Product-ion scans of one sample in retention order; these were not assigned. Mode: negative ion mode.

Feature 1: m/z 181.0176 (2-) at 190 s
79.9571,237
96.9601,388
101.0246,27
103.0034,28
148.9915,106
151.0072,170
152.9864,46
162.0617,26
181.0180,1000
187.0855,30

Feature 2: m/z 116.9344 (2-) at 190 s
99.9258,1000

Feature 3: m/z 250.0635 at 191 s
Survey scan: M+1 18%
94.1041,46
105.9828,50
138.0485,48
250.0638,1000

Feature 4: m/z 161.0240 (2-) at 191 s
117.0347,315
123.9022,441
125.8999,814
161.0246,1000

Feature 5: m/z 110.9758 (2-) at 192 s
79.9571,93
80.9650,15
95.9523,24
110.9758,1000

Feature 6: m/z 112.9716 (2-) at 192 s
68.9953,131
81.9530,83
82.9608,15
97.9482,21
112.9717,1000

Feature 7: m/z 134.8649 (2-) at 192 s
77.2174,5
80.4402,5
92.8664,6
116.9241,5
117.6914,5
123.4974,5
124.5318,6
134.8655,1000
143.4388,6
154.9747,6

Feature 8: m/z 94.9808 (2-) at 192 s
76.9698,22
79.9571,278
94.9808,1000

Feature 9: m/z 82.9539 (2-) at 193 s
66.9588,38
82.9540,1000

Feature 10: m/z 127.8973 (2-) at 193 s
56.4567,19
66.8386,17
91.6338,37
99.0145,17
105.0960,19
108.2737,17
126.0689,17
127.8974,1000
144.4202,17
149.9328,19

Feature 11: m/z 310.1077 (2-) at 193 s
57.0341,166
58.0374,50
161.0245,225
162.0280,369
163.0292,451
164.0322,356
251.0674,94
252.0700,257
253.0723,590
310.1065,1000

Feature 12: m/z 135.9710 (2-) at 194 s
80.9649,75
105.9604,28
109.9421,44
135.9711,1000

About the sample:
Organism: Mus musculus
MS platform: Thermo Exactive Plus Orbitrap
Time: 9 h
Genotype: wild type
Treatment: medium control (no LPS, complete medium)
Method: HILIC, negative mode
Material: bone marrow-derived macrophages
This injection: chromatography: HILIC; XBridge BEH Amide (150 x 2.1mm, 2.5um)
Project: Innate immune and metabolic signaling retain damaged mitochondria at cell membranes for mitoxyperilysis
